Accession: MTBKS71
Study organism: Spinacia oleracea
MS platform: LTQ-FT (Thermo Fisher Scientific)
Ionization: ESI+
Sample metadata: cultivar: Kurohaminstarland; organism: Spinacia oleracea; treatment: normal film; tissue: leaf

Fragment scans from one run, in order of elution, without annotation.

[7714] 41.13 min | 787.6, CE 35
502.3 : 100.00%
506.4 : 60.35%
524.3 : 59.77%
604.5 : 40.77%
503.3 : 29.93%
507.3 : 27.42%
524.9 : 20.54%
603.5 : 20.09%
509.3 : 14.92%
525.6 : 12.66%
595.3 : 12.31%
455.0 : 8.70%
448.2 : 8.57%
520.4 : 8.20%
521.3 : 7.79%
736.8 : 7.07%
624.3 : 6.71%
660.9 : 4.82%
333.1 : 4.46%
252.3 : 3.34%
712.9 : 3.34%

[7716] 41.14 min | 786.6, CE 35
502.3 : 100.00%
506.5 : 67.63%
524.3 : 54.00%
603.5 : 43.68%
554.3 : 36.87%
309.1 : 26.34%
687.5 : 21.35%
499.3 : 18.16%
540.7 : 15.65%
425.4 : 8.05%
319.2 : 6.54%

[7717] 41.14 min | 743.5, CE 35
571.4 : 100.00%
655.9 : 30.71%
693.6 : 16.38%
646.8 : 15.33%
725.1 : 13.02%
608.2 : 11.44%
607.2 : 11.42%
679.8 : 7.39%
684.4 : 7.18%
335.3 : 5.83%
593.9 : 4.58%
707.2 : 3.57%
263.4 : 3.47%
447.3 : 3.29%
315.3 : 3.15%
656.9 : 3.08%
715.6 : 2.89%
308.2 : 2.78%
448.3 : 2.72%
727.6 : 2.63%
723.8 : 2.45%
262.1 : 2.43%
317.2 : 2.39%
589.4 : 2.31%
290.4 : 2.26%
626.3 : 2.26%
237.2 : 2.10%

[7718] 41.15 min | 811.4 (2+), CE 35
736.6 : 100.00%
680.1 : 68.55%
666.0 : 20.56%
737.4 : 19.56%
722.6 : 17.05%
1165.5 : 16.67%
1164.4 : 16.15%
681.1 : 11.73%
788.5 : 11.22%
1221.4 : 9.33%
793.1 : 9.14%
1065.4 : 8.02%
1222.4 : 7.81%
787.8 : 7.38%
1066.4 : 6.93%
666.9 : 5.21%
994.4 : 5.11%
794.0 : 4.74%
727.7 : 4.57%
728.4 : 3.58%
1223.4 : 3.30%
308.3 : 3.18%
723.5 : 3.17%
995.4 : 2.91%
780.2 : 2.86%
1166.5 : 2.49%
439.1 : 2.23%
672.0 : 2.17%
1181.5 : 2.04%

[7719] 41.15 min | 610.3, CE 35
397.2 : 100.00%
448.2 : 92.24%
398.3 : 25.85%
577.2 : 24.76%
449.3 : 23.13%
195.1 : 19.07%
365.2 : 14.62%
436.1 : 12.85%
368.3 : 12.27%
236.2 : 10.02%
578.3 : 8.69%
366.2 : 4.56%
224.1 : 3.50%
434.3 : 3.24%
174.2 : 2.98%
336.3 : 2.96%
592.3 : 2.81%
369.3 : 2.71%
348.2 : 2.60%
437.2 : 2.40%
413.3 : 2.16%
380.1 : 2.02%
196.1 : 2.00%

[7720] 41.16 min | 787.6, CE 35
503.4 : 100.00%
524.6 : 69.97%
502.3 : 61.23%
506.4 : 52.83%
525.5 : 47.49%
507.5 : 46.66%
714.4 : 42.24%
349.2 : 31.03%
755.3 : 20.29%
603.8 : 18.68%
645.3 : 15.86%
743.4 : 13.28%
769.6 : 11.88%
317.3 : 9.83%
446.9 : 9.83%
531.9 : 9.32%

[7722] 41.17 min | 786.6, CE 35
502.3 : 100.00%
524.3 : 82.37%
506.5 : 54.10%
554.6 : 22.69%
684.9 : 19.86%
768.2 : 16.47%
390.2 : 14.86%
504.5 : 14.43%
603.7 : 14.43%
622.6 : 11.77%
374.2 : 11.07%
655.7 : 8.59%
645.4 : 7.19%
729.2 : 5.17%
625.3 : 4.44%
467.0 : 3.74%
613.6 : 3.07%

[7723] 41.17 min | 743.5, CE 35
571.3 : 100.00%
655.9 : 25.61%
693.7 : 24.00%
607.2 : 13.13%
684.4 : 10.30%
317.0 : 8.17%
608.2 : 7.57%
716.8 : 7.55%
725.3 : 7.13%
649.9 : 6.99%
646.8 : 6.03%
656.6 : 5.74%
667.2 : 5.72%
335.3 : 5.41%
727.7 : 4.55%
651.4 : 4.48%
628.6 : 4.13%
555.2 : 3.61%
601.6 : 3.37%
680.4 : 2.87%
721.9 : 2.82%
242.7 : 2.55%
679.7 : 2.36%
631.6 : 2.36%
406.4 : 2.17%
479.6 : 2.09%
517.6 : 2.03%

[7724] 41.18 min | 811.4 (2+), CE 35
737.0 : 100.00%
680.4 : 63.18%
736.2 : 46.02%
679.7 : 33.62%
666.1 : 29.39%
1165.4 : 24.52%
722.6 : 24.49%
1164.5 : 23.39%
788.1 : 20.00%
1222.5 : 13.12%
1221.4 : 10.76%
1065.3 : 8.98%
793.3 : 8.76%
728.0 : 8.14%
1066.4 : 7.72%
1166.4 : 7.24%
666.9 : 6.54%
994.4 : 5.53%
723.4 : 5.46%
794.1 : 5.27%
995.4 : 5.16%
1223.5 : 4.83%
308.2 : 4.68%
681.4 : 4.54%
737.9 : 4.00%
788.9 : 3.78%
657.7 : 3.70%
780.3 : 3.43%
671.7 : 3.40%
714.5 : 2.89%
727.2 : 2.88%
439.0 : 2.84%
1067.4 : 2.49%
456.2 : 2.35%
538.1 : 2.30%
1136.5 : 2.28%

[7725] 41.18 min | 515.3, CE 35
497.3 : 100.00%
368.2 : 47.17%
252.1 : 38.40%
375.7 : 27.15%
253.8 : 25.95%
487.0 : 22.36%
255.0 : 22.31%
369.2 : 20.17%
293.3 : 20.01%
426.9 : 18.82%
483.2 : 16.58%
177.6 : 15.75%
443.5 : 15.25%
395.4 : 14.04%
353.5 : 12.88%

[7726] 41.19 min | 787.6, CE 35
502.4 : 100.00%
524.2 : 75.49%
506.5 : 54.98%
507.3 : 32.91%
603.5 : 19.14%
503.4 : 18.18%
392.3 : 15.34%
525.4 : 13.20%
344.3 : 12.95%
508.1 : 12.06%
327.1 : 11.40%
602.4 : 11.37%
645.1 : 11.07%
443.4 : 9.13%
448.1 : 8.56%
687.3 : 7.89%
444.4 : 7.52%
646.6 : 7.49%
670.4 : 5.51%
447.4 : 4.24%

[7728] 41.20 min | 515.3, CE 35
437.4 : 100.00%
353.5 : 72.66%
481.7 : 63.67%
410.9 : 62.74%
194.0 : 53.71%
497.5 : 33.15%
273.2 : 32.15%
453.3 : 30.32%
461.3 : 29.25%
419.1 : 27.34%
473.4 : 25.76%
293.3 : 14.59%
368.4 : 14.56%
402.1 : 13.55%
226.4 : 11.64%
231.1 : 10.64%
480.2 : 9.69%
